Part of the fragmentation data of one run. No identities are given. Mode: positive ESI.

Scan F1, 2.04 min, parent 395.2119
strong (>30%): 266.127 155.092 110.070 249.097 217.120 70.063 86.093
medium (5-30%): 199.108 363.179 111.078 120.080 264.101 176.080 235.117

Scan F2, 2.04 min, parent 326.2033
strong (>30%): 183.147 229.154
medium (5-30%): 116.070 215.140 213.127 70.064 185.164 276.168 211.140 86.095 230.152 214.125 208.108 322.178

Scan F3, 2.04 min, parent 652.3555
strong (>30%): 314.173
medium (5-30%): 217.119 339.203 315.175 322.178 208.110 634.353 211.145 226.119 321.195 276.170
weak (<5%): 209.094 181.096 218.122

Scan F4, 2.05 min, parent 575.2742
strong (>30%): 230.116 217.133 428.214 245.127 331.165 231.117 215.137 216.140
medium (5-30%): 243.135 226.123 198.122 234.113 246.136 429.212

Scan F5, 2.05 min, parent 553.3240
strong (>30%): 244.129
medium (5-30%): 211.143 183.151 245.133 147.075 229.153 212.101 230.116 246.134 227.096 343.208 407.262 314.181 184.148

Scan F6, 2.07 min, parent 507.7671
strong (>30%): 217.119 314.170 266.124 474.212 363.178
medium (5-30%): 155.093 237.114 345.170 70.063 346.155 328.184 473.227 208.108 235.119

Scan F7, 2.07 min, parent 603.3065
strong (>30%): 244.131
medium (5-30%): 197.128 147.077 245.133 169.133 407.191 233.129 603.315 261.124 227.104
weak (<5%): 504.247 360.188 136.074

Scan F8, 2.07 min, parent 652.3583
strong (>30%): 314.173
medium (5-30%): 217.118 634.354 339.201 322.179 315.176 208.107 211.142 181.101 391.234 276.172 321.191
weak (<5%): 323.180 340.201

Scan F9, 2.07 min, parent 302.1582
strong (>30%): 169.132 136.077 233.127 227.105 130.055 197.128 147.076 244.129
medium (5-30%): 170.137 70.064 72.082 84.039 148.074 261.120

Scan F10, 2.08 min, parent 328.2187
strong (>30%): 229.154
medium (5-30%): 183.151 208.107 86.094 215.141 276.173 116.071 70.062 322.181 213.125 230.156 321.194 185.161 211.144

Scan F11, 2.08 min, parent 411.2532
strong (>30%): 213.124
medium (5-30%): 171.148 214.133 70.063 244.163 86.098 330.141 218.082 391.105 150.082 185.056 212.104 298.102 71.057

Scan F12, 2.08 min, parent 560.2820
strong (>30%): 217.118 231.097 203.103
medium (5-30%): 218.123 245.115 86.096 140.070 168.064
weak (<5%): 199.111 101.069 204.107 219.129 244.121

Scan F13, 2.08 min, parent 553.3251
strong (>30%): 244.129
medium (5-30%): 211.145 183.150 212.105 147.075 229.153 310.218 327.163 245.129
weak (<5%): 230.106 553.331 169.138 227.106 226.140

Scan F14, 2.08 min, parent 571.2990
strong (>30%): 230.113 243.135 215.138 217.118 328.228
medium (5-30%): 428.221 244.126 120.080 513.203 395.657 110.099 183.089 129.100 482.934

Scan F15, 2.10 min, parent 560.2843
strong (>30%): 217.119 231.099 203.103
medium (5-30%): 218.122 245.116 140.073 86.094
weak (<5%): 330.202 232.102 344.185 168.065 211.143 204.104 185.092

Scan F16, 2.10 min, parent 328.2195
strong (>30%): 229.155
medium (5-30%): 70.062 183.150 230.159 169.134 213.126 215.140 231.159 72.079
weak (<5%): 208.109 86.095 181.090

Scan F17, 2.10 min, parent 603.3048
strong (>30%): 244.131 197.130
medium (5-30%): 136.072 233.133 261.123 169.135 245.132 147.074 227.105 504.242 407.189 489.237 326.176
weak (<5%): 360.184

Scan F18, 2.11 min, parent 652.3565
strong (>30%): 314.173 217.116
medium (5-30%): 208.108 634.356 315.176 339.201 322.178 321.193 198.126 181.101 635.358 323.184 101.068 276.175

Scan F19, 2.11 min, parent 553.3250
strong (>30%): 244.131
medium (5-30%): 211.144 212.104 147.076 183.148 245.131 327.167 310.213 213.091 227.103
weak (<5%): 229.153 230.113 169.135 201.122

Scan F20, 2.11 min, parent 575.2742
strong (>30%): 428.214 217.131 331.164 429.213 245.132
medium (5-30%): 226.117 120.083 211.144 246.130 332.151 244.129 70.063 216.123 218.139

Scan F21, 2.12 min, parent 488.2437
strong (>30%): 244.130 341.182 245.123 217.136
medium (5-30%): 120.082 147.081 197.122 70.063 292.156 261.125 233.126 183.150 229.157 324.158

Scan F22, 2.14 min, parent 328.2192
strong (>30%): 229.154 215.138
medium (5-30%): 183.145 70.062 230.154 72.080 86.096 216.147 322.173 71.068 231.169 213.113 171.038 169.138

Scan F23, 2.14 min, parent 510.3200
strong (>30%): 213.123
medium (5-30%): 199.145 171.148 214.126 217.119 314.166 197.121 172.151 169.137 337.197 284.133 215.136 72.072 244.125

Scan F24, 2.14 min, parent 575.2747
strong (>30%): 428.215 245.131 331.161 217.129
medium (5-30%): 120.082 246.132 226.121 115.085 216.098 448.270 323.177 251.150 70.061 116.070

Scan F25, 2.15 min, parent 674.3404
strong (>30%): 244.130
medium (5-30%): 233.128 245.134 504.243 261.125 147.075 268.167
weak (<5%): 407.187

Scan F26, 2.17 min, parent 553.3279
strong (>30%): 244.132
medium (5-30%): 211.145 183.150 245.133 147.077
weak (<5%): 227.104 553.336 310.213 343.198 212.148

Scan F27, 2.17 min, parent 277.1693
strong (>30%): 183.151 211.143 70.063 130.050 169.132
medium (5-30%): 147.077 86.095 244.129 84.044 184.154 227.103 212.148 194.126 197.129

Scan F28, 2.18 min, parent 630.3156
strong (>30%): 244.131
medium (5-30%): 147.077 245.135 227.099 387.196 240.137 369.191 129.102
weak (<5%): 222.119 217.135 391.200 329.181 120.086 116.070

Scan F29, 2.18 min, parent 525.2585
strong (>30%): 244.130
medium (5-30%): 147.076 227.108 217.117 245.137 187.104 314.173 181.102 86.098 199.106 227.030
weak (<5%): 343.231 291.122 288.182

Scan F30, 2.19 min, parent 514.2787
strong (>30%): 415.219 284.126 155.081 243.133
medium (5-30%): 197.129 187.071 169.134 285.129 397.210 302.133 416.220 256.133 159.076 318.166

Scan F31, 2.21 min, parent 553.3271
strong (>30%): 244.131
medium (5-30%): 211.144 147.077 183.150 245.124 227.102
weak (<5%): 310.217 440.249 553.324 212.142

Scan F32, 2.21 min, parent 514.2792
strong (>30%): 415.215 284.124 155.080 243.135 256.126 355.195
medium (5-30%): 285.132 229.156 197.128 169.133 416.218 159.077 514.281 261.142

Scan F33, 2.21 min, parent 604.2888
strong (>30%): 261.125 227.103 326.171 489.235 169.132 233.128 360.193 197.127 136.076
medium (5-30%): 441.233 228.104 327.174 490.240 262.126

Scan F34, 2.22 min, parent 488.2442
strong (>30%): 244.128 217.133 341.182 245.123 70.063 342.187
medium (5-30%): 120.081 147.076 376.184 211.144 183.151 233.127 136.074 218.144

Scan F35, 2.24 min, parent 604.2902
strong (>30%): 261.125 326.171 169.133 197.128 227.103 489.233 136.075 233.127 360.193
medium (5-30%): 441.234 116.071 262.126 229.121 461.237

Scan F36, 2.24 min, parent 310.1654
strong (>30%): 244.166
medium (5-30%): 217.135 147.111 104.052 84.077 120.079 70.063 245.166 129.103 226.162 181.101 125.069 300.170
weak (<5%): 228.107

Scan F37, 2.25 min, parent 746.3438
strong (>30%): 244.165 217.131 746.352
medium (5-30%): 682.358 226.156 488.282 683.359 259.076 195.071 218.134 245.158 292.126 411.204 475.207

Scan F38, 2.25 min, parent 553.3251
strong (>30%): 244.130 245.115
medium (5-30%): 211.139 229.155 147.073 230.117 183.156 212.108 227.105 310.211 267.133 440.243 246.125 283.138

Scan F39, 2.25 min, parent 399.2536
strong (>30%): 229.152
medium (5-30%): 183.149 169.058 141.063 250.106 217.120 183.078 230.168 266.121 110.072 110.019 143.121 183.114 342.163

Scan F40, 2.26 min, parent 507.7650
strong (>30%): 217.117 314.172 266.121 474.208
medium (5-30%): 363.174 213.124 181.090 110.072 183.149 244.162 246.117 237.121 328.175 116.068

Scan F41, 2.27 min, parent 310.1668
strong (>30%): 244.166 217.132 147.112
medium (5-30%): 70.063 120.079 245.163 84.078 104.052 129.102 226.157 300.164 130.084 218.138 148.110

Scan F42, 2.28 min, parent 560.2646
strong (>30%): 245.115 169.097
medium (5-30%): 141.102 316.165 246.117 392.181 298.156
weak (<5%): 217.136 120.082

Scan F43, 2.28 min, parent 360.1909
strong (>30%): 229.155
medium (5-30%): 230.159 70.063 104.050 181.096 217.132
weak (<5%): 153.103 201.105 183.153 312.188 263.142

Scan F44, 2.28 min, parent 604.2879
strong (>30%): 326.170 261.126 360.191 227.105 245.119 197.124 233.128 169.135 489.241
medium (5-30%): 116.070 184.073 230.112 136.075 441.226

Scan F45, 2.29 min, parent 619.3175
strong (>30%): 244.165 376.167 619.325
medium (5-30%): 229.100 104.053 147.113 377.169 120.077 201.108 245.159 391.228 226.161 473.223 217.119

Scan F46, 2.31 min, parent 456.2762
strong (>30%): 226.119 357.215 242.151 243.136 197.130 260.163 198.124
medium (5-30%): 340.187 169.134 115.086 132.100 70.063 358.216 244.134

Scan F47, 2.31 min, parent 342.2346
strong (>30%): 229.155
medium (5-30%): 183.150 70.061 230.158 86.091 199.183

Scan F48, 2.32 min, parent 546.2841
strong (>30%): 233.129 261.124
medium (5-30%): 279.131 234.131 357.210 262.127 376.184 116.070 143.119 226.121 242.145 136.073 268.162 331.172

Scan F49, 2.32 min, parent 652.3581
strong (>30%): 314.172
medium (5-30%): 244.130 315.174 217.121 294.185 634.366 208.111 245.125 226.124 427.259 472.240 276.166 339.210 185.173

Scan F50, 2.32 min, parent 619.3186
strong (>30%): 244.165
medium (5-30%): 217.131 391.224 230.108 245.125 376.164 302.132 226.166 461.192 201.107 229.159 619.323 358.150 147.113

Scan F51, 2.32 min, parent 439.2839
strong (>30%): 229.156 326.205 183.149 211.143 70.062
medium (5-30%): 213.121 230.157 327.202 98.060 126.053 306.151 216.081 212.141 242.091

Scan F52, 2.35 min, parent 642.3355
strong (>30%): 472.240 226.119 355.163
medium (5-30%): 473.243 312.161 185.165 227.121 198.120 201.124 357.167 213.154 429.242 315.156 343.677

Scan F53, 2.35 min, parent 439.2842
strong (>30%): 326.208 183.147 211.143 229.153
medium (5-30%): 213.125 327.200 70.064 212.146 116.067 184.152 324.226 110.066 230.122 240.081

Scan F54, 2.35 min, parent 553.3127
strong (>30%): 229.154 212.103
medium (5-30%): 325.190 230.119 440.249 183.148 211.148 244.130 309.145 343.197 308.162 423.232 326.181 133.056

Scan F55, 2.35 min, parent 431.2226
strong (>30%): 215.142 141.100 169.101 216.139 217.135 263.139 120.079 245.127
medium (5-30%): 116.070 159.091 185.162 218.130 155.086 250.110

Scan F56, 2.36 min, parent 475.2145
strong (>30%): 229.156
medium (5-30%): 171.077 219.079 230.158 183.150 153.064
weak (<5%): 159.056 247.083 172.090

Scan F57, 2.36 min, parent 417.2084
strong (>30%): 155.080 127.086 120.080
medium (5-30%): 302.152 217.135 156.087 245.126 229.155 244.157 128.088 263.133 116.072 187.112 231.110

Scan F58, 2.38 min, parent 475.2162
strong (>30%): 229.155
medium (5-30%): 219.079 171.076 230.158 183.150
weak (<5%): 70.064 104.051 159.054 172.076

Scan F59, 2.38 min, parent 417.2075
strong (>30%): 155.080 127.087
medium (5-30%): 120.080 156.085 217.132 70.062 245.128 116.070 302.154 128.086 284.138
weak (<5%): 263.141 229.157 274.153

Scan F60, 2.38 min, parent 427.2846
strong (>30%): 211.143 169.133 215.140 183.148 197.126
medium (5-30%): 212.145 185.163 310.212 70.063 312.193 86.095 216.143 116.068 184.149

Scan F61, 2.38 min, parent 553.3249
strong (>30%): 229.154 212.104
medium (5-30%): 211.142 183.150 325.185 309.150 440.248 230.154 167.079 343.198 307.172 553.328 184.109 308.163

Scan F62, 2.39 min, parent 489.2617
strong (>30%): 233.127 211.143 183.149 261.124 136.075 279.137 263.139
medium (5-30%): 376.188 116.070 262.125 374.203 234.130 70.063 212.147

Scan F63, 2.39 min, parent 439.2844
strong (>30%): 229.155 326.208 211.145 183.150
medium (5-30%): 327.211 230.152 86.096 126.055 167.156 195.114 184.148
weak (<5%): 70.064 212.145 228.087

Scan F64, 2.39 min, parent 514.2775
strong (>30%): 229.157
medium (5-30%): 187.069 147.083 226.121 213.123 511.249 159.070 272.158 245.140 324.160 172.131 215.136 230.156 284.127

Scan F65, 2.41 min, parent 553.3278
strong (>30%): 229.155
medium (5-30%): 212.103 440.250 325.188 309.144 211.145 343.197 183.149 553.333 230.156 184.107 267.134 326.177 239.139

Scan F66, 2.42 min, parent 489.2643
strong (>30%): 211.144 233.128 183.150 261.123 136.075 279.134
medium (5-30%): 263.138 376.183 116.069 245.131 212.148 70.063 234.133 262.120

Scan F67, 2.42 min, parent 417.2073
strong (>30%): 155.082 127.085
medium (5-30%): 263.140 274.155 120.083 116.073 217.136 359.210 70.058 100.072 286.064 302.148 84.075 211.997

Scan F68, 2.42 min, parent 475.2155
strong (>30%): 229.155
medium (5-30%): 171.074 219.079 230.160 183.151 280.134 338.110 153.064 352.189 185.077 100.110 126.055 159.064 254.087

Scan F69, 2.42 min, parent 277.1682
strong (>30%): 167.079 212.103 183.149 70.063 184.106 195.073 125.068 86.095 211.145
medium (5-30%): 153.067 267.136 239.140 229.159 264.149

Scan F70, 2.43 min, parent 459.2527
strong (>30%): 263.140 360.193 169.133
medium (5-30%): 197.128 361.199 264.140 195.113 348.192 126.054 70.064 229.158
weak (<5%): 166.083 213.114 259.100

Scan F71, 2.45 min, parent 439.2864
strong (>30%): 229.155 326.209 183.149
medium (5-30%): 211.146 230.158 327.210 70.063 86.095
weak (<5%): 195.111 98.058 184.150 167.124

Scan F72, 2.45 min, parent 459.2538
strong (>30%): 263.140 360.193 169.133
medium (5-30%): 264.141 197.126 361.192 229.157 170.137
weak (<5%): 195.111 70.062 98.061 198.129 166.088 126.057

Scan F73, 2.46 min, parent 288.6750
strong (>30%): 223.155 110.071 178.134
medium (5-30%): 111.070 70.064 179.133 95.061 206.128 86.092 251.154 116.068 224.164 225.120 231.120

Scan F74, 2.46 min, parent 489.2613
strong (>30%): 229.153 211.145 245.125 261.127 136.074 263.141
medium (5-30%): 233.123 183.152 235.145 279.129 70.061 170.064 244.128 201.124

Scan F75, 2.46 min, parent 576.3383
strong (>30%): 251.151 211.143 223.155 183.149
medium (5-30%): 326.212 178.132 110.071 224.160 229.153 327.210 461.282 433.295 234.124 111.071

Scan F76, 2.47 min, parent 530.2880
strong (>30%): 229.153 286.172
medium (5-30%): 155.081 217.134 383.224 127.083 245.128 102.052 368.132 173.090 349.159 212.146 263.138 86.092

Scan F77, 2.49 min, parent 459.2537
strong (>30%): 263.139 360.191
medium (5-30%): 169.132 264.141 197.126 361.191 70.063 348.198
weak (<5%): 195.109 246.132 120.077 170.136 251.133 151.114

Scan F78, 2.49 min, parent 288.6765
strong (>30%): 110.071 178.133 223.157
medium (5-30%): 251.149 179.138 70.060 116.068 138.067 224.157 86.089 155.092 229.157 207.107 111.071

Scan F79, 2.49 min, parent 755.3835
strong (>30%): 229.155 440.252 212.104
medium (5-30%): 441.247 184.107 230.156 213.107 86.097 316.148 343.198 309.154 354.165 423.225 326.178

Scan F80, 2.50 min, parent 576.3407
strong (>30%): 251.149 223.155 211.145 183.147 326.208 178.133
medium (5-30%): 229.155 116.069 110.070 252.157 224.159 324.228 327.214 461.282

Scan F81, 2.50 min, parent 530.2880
strong (>30%): 229.154 217.135
medium (5-30%): 155.082 286.174 120.081 230.154 383.228 245.128 70.063 231.103 302.157 256.140 284.139 201.115

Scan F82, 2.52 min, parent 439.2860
strong (>30%): 229.154 211.145 326.208 183.150
medium (5-30%): 86.093 327.213 212.145 230.158 70.064 184.150 98.060
weak (<5%): 126.057 195.112 116.069

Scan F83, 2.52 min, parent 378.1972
strong (>30%): 229.155 184.106 167.081 212.102 86.094 157.063 309.148 70.062 239.136 203.067
medium (5-30%): 300.119 139.085 195.077 264.131

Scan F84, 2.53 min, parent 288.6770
strong (>30%): 110.071 223.155 178.134
medium (5-30%): 251.150 116.070 224.159 70.065 206.131 252.150 179.135 111.071
weak (<5%): 93.046 233.143 95.063

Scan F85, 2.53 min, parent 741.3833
strong (>30%): 230.113 337.225 512.287 741.394
medium (5-30%): 365.220 484.292 183.150 155.080 594.324 217.129 338.225 513.287 399.199 485.300

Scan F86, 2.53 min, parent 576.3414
strong (>30%): 223.156 251.152 211.143 183.149
medium (5-30%): 178.132 326.206 110.070 116.069 229.154 184.148 461.286 433.292 439.284
weak (<5%): 138.065

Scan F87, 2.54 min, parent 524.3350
strong (>30%): 197.129 169.133 185.165
medium (5-30%): 213.161 310.213 312.194 211.146 116.071 215.141 70.063 198.132
weak (<5%): 313.195 311.211 229.152

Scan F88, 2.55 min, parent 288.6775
strong (>30%): 110.071 223.156 178.133
medium (5-30%): 116.070 251.149 95.060 70.061 224.152 83.058
weak (<5%): 206.125 111.072 252.155 179.137

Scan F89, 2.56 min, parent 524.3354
strong (>30%): 169.133 197.128
medium (5-30%): 326.217 185.164 215.137 310.210 70.061 312.196 211.140 213.150 198.128 245.125 217.127 296.200

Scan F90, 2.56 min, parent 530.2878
strong (>30%): 229.154 155.082
medium (5-30%): 217.134 383.234 127.082 230.152 245.127 120.081 286.178 302.149 183.147
weak (<5%): 70.063 257.127 530.291

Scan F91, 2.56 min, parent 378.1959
strong (>30%): 229.155 70.062 120.080
medium (5-30%): 86.094 203.072 217.136 243.133 230.159 231.159 209.074 121.080 306.212 196.129 266.124

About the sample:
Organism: Pseudomonas aeruginosa
Acquired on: microTOF LC
Study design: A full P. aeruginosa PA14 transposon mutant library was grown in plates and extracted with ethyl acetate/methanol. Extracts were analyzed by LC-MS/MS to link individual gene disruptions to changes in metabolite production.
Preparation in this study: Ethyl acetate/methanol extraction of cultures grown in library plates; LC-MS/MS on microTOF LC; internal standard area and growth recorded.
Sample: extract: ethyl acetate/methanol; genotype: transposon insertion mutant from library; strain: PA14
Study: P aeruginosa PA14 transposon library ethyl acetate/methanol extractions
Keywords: proteomics
